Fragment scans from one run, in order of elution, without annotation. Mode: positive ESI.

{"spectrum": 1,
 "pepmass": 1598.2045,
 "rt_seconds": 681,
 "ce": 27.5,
 "data": {"146.982": 21.35,"184.074": 100.00,"185.078": 5.20,"603.538": 6.98,"625.518": 23.14,"626.521": 15.01,"627.524": 9.26,"749.512": 9.64,"750.518": 7.31,"808.583": 6.90}}

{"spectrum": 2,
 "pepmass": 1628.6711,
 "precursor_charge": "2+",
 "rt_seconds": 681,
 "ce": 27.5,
 "data": {"603.538": 18.16,"604.543": 3.89,"625.519": 71.83,"625.620": 3.82,"626.521": 15.88,"749.513": 56.49,"750.511": 15.17,"808.585": 100.00,"809.590": 22.90,"1594.173": 5.83}}

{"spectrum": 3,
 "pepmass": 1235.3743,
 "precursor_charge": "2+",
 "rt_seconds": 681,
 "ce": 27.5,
 "data": {"198.090": 4.36,"603.538": 23.28,"604.544": 4.21,"625.519": 91.02,"626.522": 20.91,"749.378": 2.83,"749.512": 66.50,"750.517": 18.62,"808.586": 100.00,"809.588": 32.64}}

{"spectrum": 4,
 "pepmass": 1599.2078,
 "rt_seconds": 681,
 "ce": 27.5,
 "data": {"146.982": 16.61,"184.074": 100.00,"185.077": 10.02,"603.542": 6.59,"625.520": 14.83,"626.520": 14.56,"627.530": 6.04,"749.504": 7.84,"808.581": 8.55,"809.594": 6.28}}

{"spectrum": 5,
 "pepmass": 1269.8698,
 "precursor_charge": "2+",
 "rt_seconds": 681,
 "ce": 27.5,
 "data": {"603.538": 20.83,"625.518": 80.27,"626.524": 22.80,"749.513": 65.48,"750.518": 23.08,"808.587": 100.00,"808.739": 6.31,"809.589": 35.77,"1721.109": 4.93,"1898.863": 5.11}}

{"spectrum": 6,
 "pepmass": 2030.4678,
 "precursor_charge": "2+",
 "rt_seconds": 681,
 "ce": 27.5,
 "data": {"625.519": 70.75,"626.523": 29.64,"749.514": 62.55,"750.515": 19.23,"808.586": 100.00,"809.583": 35.69,"1594.146": 11.08,"1992.780": 9.27,"2511.944": 9.28,"2583.806": 9.77}}

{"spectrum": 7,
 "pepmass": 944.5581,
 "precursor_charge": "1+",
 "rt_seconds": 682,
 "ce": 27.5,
 "data": {"86.097": 32.79,"91.953": 61.47,"146.982": 95.31,"545.330": 10.24,"603.532": 30.64,"625.518": 100.00,"674.544": 10.17,"749.511": 44.46,"763.773": 10.21,"808.580": 34.64}}

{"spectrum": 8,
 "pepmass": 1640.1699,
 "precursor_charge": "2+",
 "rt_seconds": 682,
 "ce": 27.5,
 "data": {"315.700": 11.23,"603.537": 14.89,"625.521": 65.38,"626.525": 14.33,"649.525": 15.10,"749.514": 39.94,"808.588": 100.00,"809.588": 33.64,"1783.013": 13.46,"3220.016": 14.50}}

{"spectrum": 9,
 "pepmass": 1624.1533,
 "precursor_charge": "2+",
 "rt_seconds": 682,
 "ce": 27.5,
 "data": {"603.533": 12.73,"604.541": 8.24,"625.519": 74.02,"626.522": 36.21,"749.512": 61.47,"750.519": 20.45,"808.586": 100.00,"809.592": 52.83,"1543.537": 7.86,"1846.047": 10.55}}

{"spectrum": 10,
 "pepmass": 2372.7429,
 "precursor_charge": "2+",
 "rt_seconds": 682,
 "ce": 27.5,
 "data": {"450.165": 13.42,"625.515": 71.68,"626.530": 27.54,"707.087": 18.10,"749.511": 58.84,"750.516": 23.18,"775.300": 16.52,"808.587": 100.00,"809.591": 36.25}}

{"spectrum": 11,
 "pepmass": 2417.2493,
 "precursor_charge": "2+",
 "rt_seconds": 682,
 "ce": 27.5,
 "data": {"625.516": 58.40,"626.524": 26.44,"749.513": 61.52,"750.517": 23.36,"808.585": 100.00,"809.584": 52.34,"810.591": 13.57,"1115.713": 11.96,"2690.933": 13.33,"2905.800": 14.95}}

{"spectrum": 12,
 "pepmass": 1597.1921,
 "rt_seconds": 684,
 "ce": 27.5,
 "data": {"146.982": 48.07,"184.074": 100.00,"625.519": 51.81,"626.521": 44.24,"627.526": 23.84,"749.513": 20.35,"750.516": 25.61,"808.585": 20.83,"809.587": 19.63,"810.589": 16.76}}

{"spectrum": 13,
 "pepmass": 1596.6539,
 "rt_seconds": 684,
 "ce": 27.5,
 "data": {"146.982": 77.05,"184.074": 100.00,"625.518": 83.40,"626.522": 87.74,"627.525": 35.89,"749.512": 36.33,"750.515": 40.45,"808.586": 32.62,"809.588": 43.43,"810.594": 22.60}}

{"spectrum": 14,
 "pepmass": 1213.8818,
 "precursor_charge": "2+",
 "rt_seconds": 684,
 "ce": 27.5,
 "data": {"603.538": 19.40,"625.518": 100.00,"626.526": 19.47,"649.516": 65.09,"749.513": 72.17,"750.519": 22.29,"773.506": 32.64,"808.588": 86.38,"809.591": 24.48,"832.589": 26.46}}

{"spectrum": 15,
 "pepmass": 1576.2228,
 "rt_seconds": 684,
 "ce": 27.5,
 "data": {"125.000": 4.65,"146.982": 19.12,"184.074": 100.00,"185.078": 14.04,"186.078": 9.04,"603.535": 10.90,"625.518": 47.05,"749.510": 21.29,"808.586": 20.69,"1061.033": 3.47}}

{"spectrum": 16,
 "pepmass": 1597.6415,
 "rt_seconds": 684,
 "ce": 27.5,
 "data": {"146.982": 35.91,"184.074": 100.00,"625.519": 33.81,"626.522": 36.55,"627.525": 22.19,"749.513": 18.19,"750.517": 22.68,"751.521": 13.51,"809.590": 13.56,"810.595": 13.61}}

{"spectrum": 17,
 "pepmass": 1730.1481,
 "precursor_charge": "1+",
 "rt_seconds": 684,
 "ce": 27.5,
 "data": {"146.982": 34.89,"603.539": 30.79,"625.516": 100.00,"626.522": 44.97,"749.512": 76.07,"750.518": 30.08,"808.589": 72.80,"809.593": 36.87,"899.073": 14.48,"1673.352": 16.60}}

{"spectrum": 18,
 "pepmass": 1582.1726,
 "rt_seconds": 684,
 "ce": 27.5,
 "data": {"146.982": 66.26,"184.074": 51.71,"366.675": 21.30,"507.846": 33.72,"625.518": 100.00,"626.521": 34.50,"749.519": 67.09,"750.520": 25.95,"808.590": 47.41,"1109.176": 26.42}}

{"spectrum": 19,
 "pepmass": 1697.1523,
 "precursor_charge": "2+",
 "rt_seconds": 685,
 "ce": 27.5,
 "data": {"625.521": 51.81,"626.526": 33.20,"737.293": 13.88,"749.514": 43.97,"750.513": 31.59,"808.586": 100.00,"809.589": 50.15,"2476.619": 18.86,"2711.625": 16.27,"3044.452": 17.19}}

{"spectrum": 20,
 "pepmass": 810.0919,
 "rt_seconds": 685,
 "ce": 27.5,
 "data": {"86.097": 29.57,"87.100": 3.09,"146.982": 82.91,"147.986": 4.17,"184.074": 100.00,"604.540": 13.23,"625.519": 4.67,"626.522": 34.55,"627.525": 2.82,"750.514": 7.15}}

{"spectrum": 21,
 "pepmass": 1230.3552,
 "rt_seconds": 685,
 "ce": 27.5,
 "data": {"86.097": 36.50,"91.954": 82.32,"146.982": 100.00,"301.793": 16.98,"625.519": 98.29,"749.507": 30.35,"808.580": 45.29}}

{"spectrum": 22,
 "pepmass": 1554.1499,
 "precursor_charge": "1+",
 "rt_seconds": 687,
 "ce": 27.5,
 "data": {"125.000": 2.79,"146.982": 2.63,"184.074": 100.00,"185.077": 5.05,"392.653": 2.87,"509.157": 2.96,"625.516": 4.03,"862.888": 3.52,"1130.456": 3.92,"1478.148": 3.60}}

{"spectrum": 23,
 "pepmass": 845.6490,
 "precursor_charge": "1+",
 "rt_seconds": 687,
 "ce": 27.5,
 "data": {"91.954": 47.58,"134.939": 14.40,"184.074": 100.00,"295.286": 13.39,"553.028": 13.99,"730.694": 16.53}}

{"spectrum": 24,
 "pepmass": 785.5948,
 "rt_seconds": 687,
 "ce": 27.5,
 "data": {"86.097": 5.19,"91.953": 6.46,"184.074": 100.00,"185.077": 5.16,"281.324": 2.21}}

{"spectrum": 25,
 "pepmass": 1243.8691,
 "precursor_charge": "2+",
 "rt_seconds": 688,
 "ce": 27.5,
 "data": {"179.949": 15.89,"234.570": 24.50,"304.720": 19.63,"625.524": 78.22,"749.515": 53.42,"808.584": 100.00,"809.600": 26.27,"921.758": 25.34,"1079.508": 26.54}}

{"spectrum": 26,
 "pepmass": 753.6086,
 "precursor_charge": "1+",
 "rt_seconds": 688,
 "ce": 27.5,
 "data": {"86.097": 4.08,"91.951": 12.04,"100.125": 3.37,"143.937": 3.35,"166.075": 3.52,"184.074": 100.00,"412.460": 3.82}}

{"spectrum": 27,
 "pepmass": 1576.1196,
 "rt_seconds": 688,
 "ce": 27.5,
 "data": {"146.982": 25.66,"174.546": 7.28,"184.074": 100.00,"185.078": 22.45,"247.277": 7.70,"603.537": 16.97,"625.524": 49.66,"749.515": 27.32,"808.594": 36.57,"1260.039": 13.12}}

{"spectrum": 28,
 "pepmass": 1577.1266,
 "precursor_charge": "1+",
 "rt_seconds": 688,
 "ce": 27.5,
 "data": {"146.982": 65.97,"184.074": 78.66,"625.522": 100.00,"626.518": 34.06,"673.310": 28.15,"749.518": 39.97,"808.587": 72.85,"843.004": 27.88,"1202.607": 27.81,"1418.495": 32.08}}

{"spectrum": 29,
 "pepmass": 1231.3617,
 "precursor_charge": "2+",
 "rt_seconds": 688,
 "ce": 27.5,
 "data": {"385.456": 18.95,"557.158": 18.87,"603.541": 21.28,"625.518": 78.76,"749.514": 69.73,"750.510": 42.65,"808.587": 100.00,"809.594": 48.44,"1249.842": 21.83,"2367.068": 24.69}}

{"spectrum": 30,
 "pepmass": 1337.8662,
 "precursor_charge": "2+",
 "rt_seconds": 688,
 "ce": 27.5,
 "data": {"489.948": 19.30,"625.521": 37.08,"635.307": 18.58,"737.825": 21.39,"746.518": 20.07,"749.513": 76.03,"750.527": 23.44,"808.582": 100.00,"1298.858": 24.29,"2006.601": 24.71}}

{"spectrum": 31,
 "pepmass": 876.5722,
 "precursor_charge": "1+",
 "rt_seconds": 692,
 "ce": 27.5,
 "data": {"86.097": 36.55,"91.953": 4.51,"95.086": 2.28,"146.982": 100.00,"164.993": 2.18,"465.237": 4.28,"603.537": 26.83,"625.518": 86.04,"749.511": 38.33,"808.586": 29.79}}

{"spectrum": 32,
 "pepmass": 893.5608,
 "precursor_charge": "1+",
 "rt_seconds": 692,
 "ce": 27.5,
 "data": {"86.097": 34.40,"91.954": 21.20,"146.982": 99.17,"443.765": 8.28,"603.537": 33.50,"625.520": 100.00,"710.579": 10.11,"749.510": 53.17,"779.331": 9.40,"808.594": 51.12}}

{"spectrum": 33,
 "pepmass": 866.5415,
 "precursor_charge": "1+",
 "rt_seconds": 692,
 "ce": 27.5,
 "data": {"86.097": 37.48,"91.949": 20.48,"91.955": 14.47,"146.982": 100.00,"376.323": 9.09,"603.537": 18.75,"625.520": 89.70,"737.372": 8.10,"749.512": 48.10,"808.584": 29.44}}

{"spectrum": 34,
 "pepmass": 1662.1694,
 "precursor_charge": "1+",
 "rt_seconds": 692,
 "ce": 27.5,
 "data": {"146.982": 46.95,"413.405": 20.42,"482.134": 21.47,"625.521": 100.00,"626.525": 46.66,"749.515": 41.77,"755.620": 28.93,"808.583": 42.75,"809.599": 29.32,"1536.604": 28.42}}

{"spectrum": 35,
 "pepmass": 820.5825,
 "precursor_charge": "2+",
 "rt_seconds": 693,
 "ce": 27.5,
 "data": {"146.982": 11.82,"184.074": 100.00,"185.077": 8.04,"191.490": 3.89,"293.111": 4.49,"596.095": 5.00,"637.519": 46.48,"703.398": 5.54,"721.555": 5.11,"761.517": 20.85}}

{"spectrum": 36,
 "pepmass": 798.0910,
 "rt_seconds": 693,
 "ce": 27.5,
 "data": {"86.097": 4.03,"91.951": 3.85,"184.074": 100.00,"185.077": 9.97}}

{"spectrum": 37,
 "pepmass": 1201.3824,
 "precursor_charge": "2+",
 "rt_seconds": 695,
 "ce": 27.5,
 "data": {"603.541": 22.03,"625.516": 100.00,"626.525": 70.65,"749.513": 63.77,"750.512": 26.54,"808.588": 78.42,"809.596": 53.47,"1868.311": 21.26,"2031.658": 20.02,"2038.374": 20.42}}

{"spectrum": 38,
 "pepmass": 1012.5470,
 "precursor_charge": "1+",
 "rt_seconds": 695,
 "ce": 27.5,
 "data": {"86.097": 32.54,"90.000": 9.23,"91.952": 35.52,"146.982": 79.88,"296.144": 11.12,"603.531": 32.64,"625.518": 97.85,"749.513": 88.18,"808.583": 100.00}}

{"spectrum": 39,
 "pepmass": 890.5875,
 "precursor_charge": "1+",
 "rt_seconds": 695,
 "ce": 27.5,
 "data": {"63.937": 10.75,"86.097": 44.46,"91.949": 29.22,"91.955": 25.00,"146.982": 100.00,"155.962": 12.25,"603.535": 22.31,"625.520": 92.53,"749.507": 44.04}}

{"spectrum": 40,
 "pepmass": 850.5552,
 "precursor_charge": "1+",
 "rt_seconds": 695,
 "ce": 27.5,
 "data": {"86.097": 24.02,"91.950": 25.59,"146.982": 47.34,"184.074": 100.00,"185.078": 19.52,"577.522": 11.96,"599.504": 28.49,"723.494": 16.08,"782.572": 13.87,"839.094": 7.81}}

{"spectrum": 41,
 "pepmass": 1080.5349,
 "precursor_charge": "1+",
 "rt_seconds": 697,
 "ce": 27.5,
 "data": {"86.097": 25.29,"91.950": 79.00,"111.986": 18.04,"146.982": 93.65,"474.099": 19.78,"625.519": 100.00,"730.601": 20.18,"749.503": 70.46,"808.579": 78.32}}

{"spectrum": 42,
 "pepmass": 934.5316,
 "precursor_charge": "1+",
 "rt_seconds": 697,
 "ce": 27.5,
 "data": {"69.977": 19.98,"91.954": 83.20,"139.178": 23.58,"146.983": 100.00,"158.154": 22.94,"247.133": 23.84,"472.986": 25.66,"625.516": 72.46,"749.517": 36.69,"787.869": 35.64}}

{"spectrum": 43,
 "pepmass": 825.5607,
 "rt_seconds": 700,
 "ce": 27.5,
 "data": {"86.097": 5.82,"91.950": 2.96,"162.956": 3.70,"184.074": 100.00,"185.078": 13.23,"186.078": 2.01}}

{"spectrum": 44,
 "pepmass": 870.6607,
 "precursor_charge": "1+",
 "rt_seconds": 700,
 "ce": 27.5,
 "data": {"73.950": 5.32,"84.086": 5.83,"86.097": 12.93,"91.951": 8.23,"146.983": 18.38,"184.074": 100.00,"479.160": 6.84,"544.665": 7.31,"687.533": 11.90,"774.245": 7.56}}

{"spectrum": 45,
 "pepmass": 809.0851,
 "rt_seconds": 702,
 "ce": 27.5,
 "data": {"86.097": 31.37,"91.951": 3.99,"95.086": 3.49,"146.982": 100.00,"184.074": 9.37,"465.237": 3.23,"603.537": 16.92,"625.518": 45.36,"626.521": 4.35,"749.514": 8.99}}

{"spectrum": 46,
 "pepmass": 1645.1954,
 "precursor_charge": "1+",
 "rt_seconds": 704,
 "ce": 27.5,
 "data": {"146.982": 73.44,"625.516": 61.67,"626.525": 29.66,"651.530": 26.15,"675.535": 100.00,"676.538": 56.59,"749.517": 47.31,"799.530": 40.06,"800.533": 28.44,"858.604": 33.64}}

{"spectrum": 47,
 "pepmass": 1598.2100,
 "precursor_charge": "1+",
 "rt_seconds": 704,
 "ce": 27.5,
 "data": {"124.518": 2.85,"131.659": 2.86,"146.982": 4.89,"159.269": 3.34,"165.391": 3.32,"184.074": 100.00,"593.598": 4.71,"712.244": 4.89}}

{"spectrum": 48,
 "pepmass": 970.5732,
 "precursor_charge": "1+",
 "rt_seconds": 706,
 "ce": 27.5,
 "data": {"86.097": 40.45,"91.948": 14.83,"91.954": 19.27,"146.982": 87.45,"171.894": 8.70,"235.896": 8.21,"629.549": 25.22,"651.535": 100.00,"775.526": 43.33,"834.589": 26.17}}

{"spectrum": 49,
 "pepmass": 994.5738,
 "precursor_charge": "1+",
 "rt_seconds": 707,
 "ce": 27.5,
 "data": {"86.097": 21.81,"91.954": 24.24,"146.982": 37.30,"168.948": 8.97,"328.856": 9.51,"653.553": 13.22,"675.536": 100.00,"799.524": 32.08,"817.392": 10.13,"858.593": 20.03}}

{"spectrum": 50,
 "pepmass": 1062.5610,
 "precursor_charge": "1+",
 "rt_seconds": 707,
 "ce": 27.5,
 "data": {"86.097": 25.22,"91.953": 100.00,"146.982": 43.16,"165.195": 11.47,"312.785": 13.82,"401.467": 14.97,"472.958": 13.92,"675.531": 92.43,"799.533": 20.01,"858.594": 33.03}}

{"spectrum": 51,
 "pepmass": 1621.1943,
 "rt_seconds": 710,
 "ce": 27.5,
 "data": {"146.983": 94.14,"625.523": 44.34,"626.524": 42.48,"651.534": 100.00,"652.544": 57.08,"749.519": 38.57,"775.535": 33.03,"808.598": 21.92,"809.592": 23.84,"835.603": 24.76}}

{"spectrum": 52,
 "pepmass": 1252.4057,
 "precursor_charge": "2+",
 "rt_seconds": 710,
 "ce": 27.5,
 "data": {"629.556": 17.07,"651.534": 100.00,"652.540": 30.69,"675.533": 74.56,"775.532": 52.44,"776.534": 18.27,"799.525": 38.92,"834.601": 65.92,"835.609": 22.77,"858.605": 30.05}}

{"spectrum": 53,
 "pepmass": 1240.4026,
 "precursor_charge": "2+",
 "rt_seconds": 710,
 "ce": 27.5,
 "data": {"625.520": 25.59,"629.557": 21.52,"651.535": 100.00,"652.535": 24.40,"675.541": 46.07,"749.524": 17.46,"775.531": 79.49,"808.596": 18.74,"834.603": 76.03,"1750.570": 18.46}}

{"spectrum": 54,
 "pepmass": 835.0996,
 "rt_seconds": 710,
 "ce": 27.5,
 "data": {"86.097": 34.84,"91.951": 5.46,"95.086": 4.41,"146.982": 100.00,"184.074": 7.00,"491.256": 3.88,"629.552": 19.01,"651.535": 61.28,"652.536": 4.90,"775.525": 10.50}}

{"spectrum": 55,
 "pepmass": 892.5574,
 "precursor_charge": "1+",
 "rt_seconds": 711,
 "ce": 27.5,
 "data": {"70.064": 9.39,"86.097": 35.79,"91.948": 11.67,"91.953": 36.08,"146.982": 80.08,"210.864": 11.24,"629.549": 20.79,"651.534": 100.00,"775.523": 45.36,"834.609": 23.73}}

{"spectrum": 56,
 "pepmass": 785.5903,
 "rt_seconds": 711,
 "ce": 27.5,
 "data": {"62.974": 2.50,"86.097": 4.66,"91.952": 27.32,"117.888": 2.83,"155.993": 2.43,"165.096": 2.51,"184.074": 100.00,"185.078": 7.71}}

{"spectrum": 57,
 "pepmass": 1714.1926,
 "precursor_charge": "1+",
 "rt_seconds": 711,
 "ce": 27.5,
 "data": {"146.982": 58.69,"326.307": 22.13,"542.237": 21.41,"651.532": 100.00,"753.676": 25.05,"775.533": 50.98,"800.527": 32.81,"834.602": 44.21,"964.082": 24.68,"1223.730": 26.42}}

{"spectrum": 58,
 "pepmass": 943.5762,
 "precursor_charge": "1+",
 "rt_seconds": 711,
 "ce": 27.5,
 "data": {"86.097": 31.25,"91.952": 67.58,"117.998": 15.75,"146.983": 28.88,"556.728": 15.67,"579.264": 15.16,"675.536": 100.00,"700.720": 14.54,"799.527": 16.64,"858.596": 25.98}}

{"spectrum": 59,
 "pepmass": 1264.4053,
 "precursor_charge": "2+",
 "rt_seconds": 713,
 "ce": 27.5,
 "data": {"596.886": 18.87,"651.537": 49.15,"675.532": 100.00,"676.544": 18.29,"775.531": 28.20,"799.530": 48.17,"834.605": 29.88,"835.616": 20.28,"858.598": 44.51,"1524.318": 20.06}}

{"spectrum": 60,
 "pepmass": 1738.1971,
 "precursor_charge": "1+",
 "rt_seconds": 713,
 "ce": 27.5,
 "data": {"146.982": 89.40,"224.578": 35.55,"246.204": 31.35,"269.680": 36.94,"374.652": 38.84,"651.537": 100.00,"675.537": 87.06,"676.543": 68.26,"834.600": 67.24,"1330.587": 47.56}}

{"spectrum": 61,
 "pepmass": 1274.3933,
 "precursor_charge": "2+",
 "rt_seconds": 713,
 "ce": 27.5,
 "data": {"651.537": 86.28,"675.535": 40.89,"676.547": 39.84,"775.530": 96.48,"799.536": 49.34,"834.608": 100.00,"858.596": 48.41,"1240.545": 44.53,"1437.703": 39.79,"1744.457": 45.92}}

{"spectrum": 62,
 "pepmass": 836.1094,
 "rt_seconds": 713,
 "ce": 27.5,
 "data": {"86.097": 7.34,"146.982": 12.81,"184.074": 100.00,"652.537": 7.23}}

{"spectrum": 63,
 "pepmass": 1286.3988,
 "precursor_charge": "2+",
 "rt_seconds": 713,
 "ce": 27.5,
 "data": {"340.480": 26.64,"371.338": 29.25,"405.611": 31.91,"443.193": 33.35,"550.456": 32.79,"603.257": 35.01,"651.536": 98.49,"675.535": 88.23,"775.529": 58.25,"834.606": 100.00}}

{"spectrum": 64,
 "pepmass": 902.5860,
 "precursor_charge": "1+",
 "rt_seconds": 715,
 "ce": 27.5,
 "data": {"71.073": 2.26,"86.097": 35.11,"91.954": 2.52,"146.982": 94.73,"629.552": 20.67,"629.649": 2.17,"651.534": 100.00,"775.390": 2.15,"775.528": 36.25,"834.602": 27.93}}

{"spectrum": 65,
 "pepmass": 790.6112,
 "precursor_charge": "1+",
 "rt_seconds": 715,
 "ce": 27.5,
 "data": {"86.097": 3.47,"91.949": 3.74,"184.074": 100.00,"185.077": 2.68,"186.079": 3.19}}

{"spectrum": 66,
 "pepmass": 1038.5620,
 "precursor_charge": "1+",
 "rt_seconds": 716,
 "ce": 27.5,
 "data": {"86.097": 42.43,"91.953": 82.91,"146.983": 73.88,"334.395": 16.00,"370.204": 15.88,"391.709": 15.49,"629.549": 26.68,"651.535": 100.00,"775.523": 53.22,"834.595": 58.01}}

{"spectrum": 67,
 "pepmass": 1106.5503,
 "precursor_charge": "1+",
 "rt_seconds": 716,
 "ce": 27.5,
 "data": {"86.097": 38.23,"91.949": 46.73,"91.955": 19.08,"146.982": 60.94,"462.819": 15.99,"629.551": 18.73,"651.536": 100.00,"775.524": 47.39,"834.591": 55.42,"1087.426": 16.83}}

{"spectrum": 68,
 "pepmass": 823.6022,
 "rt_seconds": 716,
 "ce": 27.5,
 "data": {"86.097": 7.98,"91.948": 4.39,"91.954": 3.39,"146.982": 12.37,"152.103": 2.16,"184.074": 100.00,"185.078": 13.26,"565.769": 2.02,"640.536": 8.22}}

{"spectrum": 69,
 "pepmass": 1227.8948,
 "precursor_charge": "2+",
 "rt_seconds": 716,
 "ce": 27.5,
 "data": {"214.716": 31.67,"245.391": 33.81,"293.423": 32.62,"308.640": 39.11,"337.962": 35.01,"539.242": 42.16,"651.531": 100.00,"834.590": 80.86,"1001.469": 49.93,"1702.301": 50.29}}

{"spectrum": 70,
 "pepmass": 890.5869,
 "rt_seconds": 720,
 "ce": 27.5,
 "data": {"91.951": 88.96,"146.982": 100.00,"171.939": 20.32,"190.840": 18.08,"213.136": 17.94,"617.547": 21.37,"622.989": 18.32,"625.516": 29.00,"639.533": 58.79,"763.524": 26.34}}

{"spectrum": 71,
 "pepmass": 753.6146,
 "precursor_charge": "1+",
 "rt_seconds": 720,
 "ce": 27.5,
 "data": {"71.962": 6.16,"91.952": 30.62,"96.911": 6.40,"184.074": 100.00,"412.149": 7.18,"723.701": 7.59}}

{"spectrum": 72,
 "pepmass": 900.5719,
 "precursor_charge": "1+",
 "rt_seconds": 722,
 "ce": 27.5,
 "data": {"86.096": 20.14,"91.952": 27.61,"146.982": 52.44,"217.052": 27.00,"301.766": 23.00,"441.894": 23.90,"533.888": 20.89,"624.154": 23.22,"649.521": 100.00,"818.143": 26.39}}

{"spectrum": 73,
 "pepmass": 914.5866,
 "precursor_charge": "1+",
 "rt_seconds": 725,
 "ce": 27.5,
 "data": {"86.097": 35.11,"91.951": 36.40,"146.982": 52.34,"184.073": 11.28,"204.016": 9.12,"286.036": 9.01,"663.534": 100.00,"665.493": 9.12,"787.519": 26.20,"846.594": 11.98}}

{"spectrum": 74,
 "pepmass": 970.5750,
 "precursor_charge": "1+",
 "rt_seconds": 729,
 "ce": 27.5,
 "data": {"86.097": 30.18,"91.953": 63.77,"146.982": 84.47,"185.126": 12.38,"403.324": 14.34,"570.273": 12.52,"651.534": 100.00,"756.548": 13.59,"775.524": 46.02,"834.594": 37.16}}

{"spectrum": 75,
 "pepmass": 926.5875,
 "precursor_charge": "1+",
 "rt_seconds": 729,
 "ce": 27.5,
 "data": {"86.097": 24.28,"91.950": 55.18,"146.982": 58.64,"155.128": 15.03,"171.904": 15.11,"293.287": 14.65,"337.966": 14.31,"353.987": 14.50,"675.534": 100.00,"799.527": 29.47}}

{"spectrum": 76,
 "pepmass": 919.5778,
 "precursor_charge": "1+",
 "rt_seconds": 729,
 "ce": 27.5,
 "data": {"86.097": 33.47,"91.952": 82.62,"146.982": 80.27,"651.534": 100.00,"676.517": 22.86,"775.531": 23.21,"834.599": 26.73}}

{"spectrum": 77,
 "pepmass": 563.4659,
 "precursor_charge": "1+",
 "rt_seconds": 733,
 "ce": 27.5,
 "data": {"91.948": 38.89,"91.954": 29.81,"169.124": 16.97,"214.139": 18.64,"563.467": 100.00}}

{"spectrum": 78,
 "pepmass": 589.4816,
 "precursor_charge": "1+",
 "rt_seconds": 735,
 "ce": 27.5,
 "data": {"57.034": 7.69,"57.070": 14.20,"71.086": 16.32,"91.952": 15.60,"589.482": 100.00}}

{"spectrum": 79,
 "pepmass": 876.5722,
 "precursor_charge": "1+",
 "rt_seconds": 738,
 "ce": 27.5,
 "data": {"85.021": 11.99,"86.097": 46.09,"91.950": 43.09,"91.955": 24.21,"146.982": 93.55,"267.020": 13.23,"603.537": 32.81,"625.519": 100.00,"749.509": 53.22,"808.579": 23.19}}

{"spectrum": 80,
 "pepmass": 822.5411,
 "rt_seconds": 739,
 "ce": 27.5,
 "data": {"86.097": 9.92,"91.951": 3.28,"146.982": 20.04,"167.980": 4.07,"184.074": 100.00,"617.548": 2.91,"639.535": 11.22,"763.520": 2.58,"822.540": 11.23}}

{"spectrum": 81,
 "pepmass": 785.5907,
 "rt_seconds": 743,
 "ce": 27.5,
 "data": {"91.949": 11.70,"146.982": 9.15,"184.074": 100.00,"185.078": 8.03,"232.804": 4.41,"402.925": 4.16,"695.098": 5.89,"763.199": 5.28}}

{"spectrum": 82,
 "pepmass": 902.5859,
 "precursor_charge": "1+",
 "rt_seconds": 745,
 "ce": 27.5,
 "data": {"86.097": 26.51,"91.949": 10.24,"91.955": 9.34,"146.982": 57.08,"341.306": 5.75,"516.265": 5.65,"629.546": 10.86,"651.534": 100.00,"775.527": 29.69,"834.595": 18.48}}

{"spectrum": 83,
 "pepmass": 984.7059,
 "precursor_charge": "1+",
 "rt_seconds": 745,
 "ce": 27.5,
 "data": {"80.975": 16.87,"91.950": 57.91,"219.174": 42.24,"289.906": 20.92,"298.835": 20.17,"339.290": 71.09,"546.032": 21.48,"605.011": 18.73,"625.519": 100.00,"951.805": 22.72}}

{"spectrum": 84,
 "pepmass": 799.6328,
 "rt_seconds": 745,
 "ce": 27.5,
 "data": {"86.097": 4.92,"91.949": 10.14,"184.074": 100.00,"185.077": 29.37,"186.079": 13.13,"194.829": 3.49,"194.961": 3.20}}

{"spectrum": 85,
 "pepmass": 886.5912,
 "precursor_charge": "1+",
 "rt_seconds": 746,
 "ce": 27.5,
 "data": {"86.097": 69.24,"91.952": 87.84,"146.982": 85.11,"185.093": 29.42,"253.719": 24.62,"382.283": 24.91,"534.790": 26.15,"635.538": 70.02,"703.554": 29.98,"759.526": 100.00}}

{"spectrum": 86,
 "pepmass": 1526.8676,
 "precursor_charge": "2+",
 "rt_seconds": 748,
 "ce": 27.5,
 "data": {"352.063": 14.34,"692.845": 6.52,"832.672": 7.96,"1197.803": 100.00,"1305.771": 10.05,"1442.627": 6.37,"1508.857": 15.50,"1526.873": 49.29,"2406.439": 6.85,"2674.341": 9.67}}

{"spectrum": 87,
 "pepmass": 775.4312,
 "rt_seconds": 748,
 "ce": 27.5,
 "data": {"91.948": 11.80,"91.954": 20.45,"120.003": 7.64,"120.967": 22.57,"146.983": 7.87,"164.009": 20.04,"184.074": 100.00,"185.077": 14.31,"352.062": 34.89,"634.523": 14.95}}

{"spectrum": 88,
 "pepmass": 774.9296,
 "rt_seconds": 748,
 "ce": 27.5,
 "data": {"91.948": 4.89,"91.954": 5.59,"120.967": 10.83,"164.009": 12.41,"184.074": 100.00,"185.078": 7.06,"307.301": 5.98,"352.061": 13.56,"463.226": 4.68,"633.521": 4.68}}

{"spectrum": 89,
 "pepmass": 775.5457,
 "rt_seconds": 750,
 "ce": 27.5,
 "data": {"91.952": 24.50,"132.988": 7.85,"146.982": 19.03,"164.009": 19.30,"184.074": 100.00,"185.078": 10.63,"352.062": 44.09,"353.070": 8.87,"501.581": 7.92,"732.506": 12.38}}

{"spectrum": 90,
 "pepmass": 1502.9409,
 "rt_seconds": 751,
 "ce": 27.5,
 "data": {"120.615": 19.53,"126.055": 19.46,"138.056": 20.96,"144.066": 30.71,"186.077": 47.97,"204.088": 100.00,"264.268": 40.01,"265.273": 46.09,"316.473": 21.92,"1379.287": 24.71}}

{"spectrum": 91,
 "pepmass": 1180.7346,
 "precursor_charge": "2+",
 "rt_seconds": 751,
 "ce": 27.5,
 "data": {"352.063": 27.34,"651.535": 88.48,"652.542": 27.88,"775.532": 33.84,"834.606": 35.18,"835.610": 20.40,"1197.802": 100.00,"1198.807": 47.61,"1526.868": 30.64,"1527.888": 20.59}}

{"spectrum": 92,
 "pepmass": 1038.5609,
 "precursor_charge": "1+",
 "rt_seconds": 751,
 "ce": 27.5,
 "data": {"86.097": 22.16,"91.951": 53.03,"146.982": 25.88,"359.081": 10.91,"520.557": 11.08,"651.533": 100.00,"775.521": 40.01,"788.623": 12.59,"834.594": 43.16,"1015.134": 13.53}}

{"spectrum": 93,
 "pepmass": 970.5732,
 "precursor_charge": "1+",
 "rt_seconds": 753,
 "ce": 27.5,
 "data": {"86.097": 21.45,"91.951": 21.91,"146.982": 38.75,"358.215": 6.65,"427.161": 6.71,"448.808": 5.91,"629.549": 8.67,"651.534": 100.00,"775.521": 28.98,"834.592": 16.50}}

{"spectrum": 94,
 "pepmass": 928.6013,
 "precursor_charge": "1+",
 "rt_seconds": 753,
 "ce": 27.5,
 "data": {"86.097": 36.77,"91.952": 30.98,"146.982": 60.74,"466.164": 8.69,"655.565": 24.49,"677.550": 100.00,"801.534": 36.43,"860.609": 21.23}}

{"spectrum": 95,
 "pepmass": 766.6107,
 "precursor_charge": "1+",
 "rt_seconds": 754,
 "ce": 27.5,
 "data": {"86.097": 2.26,"91.949": 5.45,"91.955": 2.94,"184.074": 100.00}}

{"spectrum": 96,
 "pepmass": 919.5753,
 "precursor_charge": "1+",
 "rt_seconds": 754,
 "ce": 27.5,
 "data": {"86.097": 35.86,"91.953": 48.14,"105.044": 11.86,"146.982": 52.54,"341.303": 21.14,"651.533": 100.00,"775.523": 25.46,"834.600": 37.84}}

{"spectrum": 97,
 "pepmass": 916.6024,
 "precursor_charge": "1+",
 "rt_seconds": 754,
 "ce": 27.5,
 "data": {"86.097": 26.32,"91.952": 100.00,"146.982": 55.47,"288.234": 20.34,"309.280": 46.95,"599.557": 20.39,"603.625": 21.07,"651.539": 99.90,"775.535": 28.44,"809.634": 20.69}}

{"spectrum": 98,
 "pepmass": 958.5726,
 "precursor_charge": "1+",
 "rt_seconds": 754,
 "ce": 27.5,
 "data": {"75.922": 27.98,"91.949": 100.00,"130.071": 32.52,"146.983": 79.15,"209.883": 32.69,"308.328": 30.20,"639.536": 44.26}}

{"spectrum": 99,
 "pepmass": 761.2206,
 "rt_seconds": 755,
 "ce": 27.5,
 "data": {"91.058": 15.77,"167.056": 12.13,"184.074": 100.00,"239.096": 9.56,"299.063": 20.78,"300.063": 19.14,"301.060": 16.89,"360.029": 9.13,"361.027": 9.28,"362.025": 6.59}}

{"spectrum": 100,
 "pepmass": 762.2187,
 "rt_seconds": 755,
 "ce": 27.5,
 "data": {"91.058": 7.97,"167.056": 9.11,"184.074": 100.00,"185.079": 8.65,"239.095": 4.80,"241.092": 3.70,"299.063": 13.34,"300.064": 7.14,"301.060": 17.88,"361.027": 9.48}}

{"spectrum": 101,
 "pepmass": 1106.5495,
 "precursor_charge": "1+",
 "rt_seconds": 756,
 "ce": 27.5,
 "data": {"86.097": 22.88,"91.951": 37.77,"146.982": 27.10,"394.193": 16.20,"410.438": 17.22,"554.418": 19.54,"651.533": 100.00,"775.522": 46.83,"834.593": 65.43,"923.383": 20.48}}

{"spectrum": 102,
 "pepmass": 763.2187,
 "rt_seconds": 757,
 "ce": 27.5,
 "data": {"86.097": 3.36,"91.952": 3.63,"184.074": 100.00,"185.077": 7.03}}

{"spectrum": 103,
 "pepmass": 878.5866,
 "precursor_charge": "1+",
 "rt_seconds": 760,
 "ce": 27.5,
 "data": {"86.097": 15.60,"91.952": 36.28,"146.982": 100.00,"240.139": 9.19,"605.553": 22.78,"627.531": 50.29,"751.527": 33.47,"810.593": 24.41}}

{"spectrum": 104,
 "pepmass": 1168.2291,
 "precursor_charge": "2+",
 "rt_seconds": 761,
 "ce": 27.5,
 "data": {"556.196": 24.66,"620.079": 23.54,"651.530": 51.76,"652.546": 38.67,"775.526": 33.72,"1057.579": 26.44,"1171.792": 100.00,"1233.941": 28.98,"1919.379": 31.35,"2222.354": 27.86}}

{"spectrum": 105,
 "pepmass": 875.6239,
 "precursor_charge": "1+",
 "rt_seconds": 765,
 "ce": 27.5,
 "data": {"86.097": 20.10,"91.952": 81.98,"182.203": 18.01,"184.075": 24.90,"203.016": 17.52,"395.296": 23.07,"624.569": 100.00,"650.218": 19.86,"748.558": 61.04,"755.144": 18.33}}

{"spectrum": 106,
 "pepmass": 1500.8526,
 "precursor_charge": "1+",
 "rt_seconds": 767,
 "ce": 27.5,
 "data": {"239.691": 14.67,"243.540": 13.59,"251.086": 12.83,"352.063": 20.85,"779.251": 18.32,"1171.791": 100.00,"1500.834": 17.44}}

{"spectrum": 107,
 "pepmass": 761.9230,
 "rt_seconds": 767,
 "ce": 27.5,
 "data": {"86.097": 2.94,"91.952": 2.64,"184.074": 100.00,"185.078": 10.63,"186.079": 2.25,"352.062": 2.10}}

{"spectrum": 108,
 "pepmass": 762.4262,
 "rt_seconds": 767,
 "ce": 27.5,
 "data": {"86.097": 3.64,"184.074": 100.00}}

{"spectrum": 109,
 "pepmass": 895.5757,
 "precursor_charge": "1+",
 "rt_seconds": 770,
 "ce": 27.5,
 "data": {"86.097": 42.72,"91.950": 20.89,"146.982": 100.00,"162.956": 6.89,"388.430": 6.11,"482.746": 7.32,"605.549": 26.86,"627.534": 64.45,"751.525": 38.23,"810.602": 34.86}}

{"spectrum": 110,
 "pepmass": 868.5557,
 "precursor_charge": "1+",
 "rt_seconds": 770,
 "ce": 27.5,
 "data": {"86.097": 33.11,"91.949": 17.53,"91.955": 14.54,"146.982": 100.00,"273.338": 8.18,"605.549": 32.76,"627.535": 74.41,"680.406": 8.81,"751.523": 30.57,"810.594": 26.17}}

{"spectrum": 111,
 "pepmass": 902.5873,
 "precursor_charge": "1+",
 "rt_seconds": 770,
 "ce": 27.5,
 "data": {"75.965": 8.20,"86.097": 28.59,"91.952": 42.70,"146.982": 58.20,"486.243": 11.63,"629.549": 19.73,"651.528": 100.00,"678.591": 11.45,"775.533": 33.35}}

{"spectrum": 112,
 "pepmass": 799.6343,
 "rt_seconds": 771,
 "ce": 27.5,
 "data": {"86.097": 6.74,"91.950": 15.16,"113.090": 4.61,"135.898": 4.19,"164.039": 3.63,"167.981": 4.43,"184.074": 100.00,"185.078": 11.71,"243.196": 4.43,"273.144": 4.45}}

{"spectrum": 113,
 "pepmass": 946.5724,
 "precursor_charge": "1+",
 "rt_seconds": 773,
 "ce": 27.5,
 "data": {"86.097": 33.54,"91.950": 10.55,"146.982": 100.00,"467.258": 4.56,"605.556": 29.30,"627.535": 72.36,"751.526": 54.88,"770.621": 4.22,"791.483": 3.80,"810.598": 47.53}}

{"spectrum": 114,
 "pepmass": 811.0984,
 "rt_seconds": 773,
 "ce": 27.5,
 "data": {"83.086": 2.69,"86.097": 27.10,"95.086": 3.67,"146.982": 100.00,"184.074": 12.83,"467.256": 3.17,"605.552": 16.44,"627.534": 32.45,"628.535": 3.62,"751.528": 8.14}}

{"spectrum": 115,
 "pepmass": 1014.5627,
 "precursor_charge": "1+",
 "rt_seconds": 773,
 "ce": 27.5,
 "data": {"85.985": 8.30,"86.097": 27.49,"91.950": 34.18,"146.982": 100.00,"451.885": 9.73,"502.722": 9.52,"605.548": 29.20,"627.535": 75.24,"751.526": 63.23,"810.600": 89.31}}

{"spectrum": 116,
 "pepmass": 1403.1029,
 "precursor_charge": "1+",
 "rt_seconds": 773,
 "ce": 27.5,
 "data": {"146.982": 100.00,"487.887": 16.32,"601.504": 20.09,"605.550": 35.89,"627.531": 64.50,"641.072": 17.98,"722.194": 16.99,"725.525": 19.67,"751.525": 52.49,"810.594": 44.87}}

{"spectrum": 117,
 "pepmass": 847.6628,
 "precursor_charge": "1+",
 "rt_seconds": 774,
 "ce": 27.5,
 "data": {"61.016": 10.36,"80.943": 10.28,"91.948": 25.73,"91.954": 40.26,"96.963": 10.88,"110.126": 12.18,"184.074": 100.00,"250.299": 13.23}}

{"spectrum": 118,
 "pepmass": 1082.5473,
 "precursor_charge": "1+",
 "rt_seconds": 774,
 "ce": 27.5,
 "data": {"86.097": 26.32,"91.949": 55.27,"146.982": 95.65,"489.674": 21.39,"605.548": 32.15,"627.537": 99.22,"640.240": 21.31,"751.525": 89.36,"810.599": 100.00,"861.277": 22.99}}

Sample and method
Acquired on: Thermo Q Exactive Orbitrap
Study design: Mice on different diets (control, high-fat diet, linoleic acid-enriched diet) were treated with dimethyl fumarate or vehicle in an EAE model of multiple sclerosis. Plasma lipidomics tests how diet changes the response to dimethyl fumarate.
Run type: pooled QC
Sample: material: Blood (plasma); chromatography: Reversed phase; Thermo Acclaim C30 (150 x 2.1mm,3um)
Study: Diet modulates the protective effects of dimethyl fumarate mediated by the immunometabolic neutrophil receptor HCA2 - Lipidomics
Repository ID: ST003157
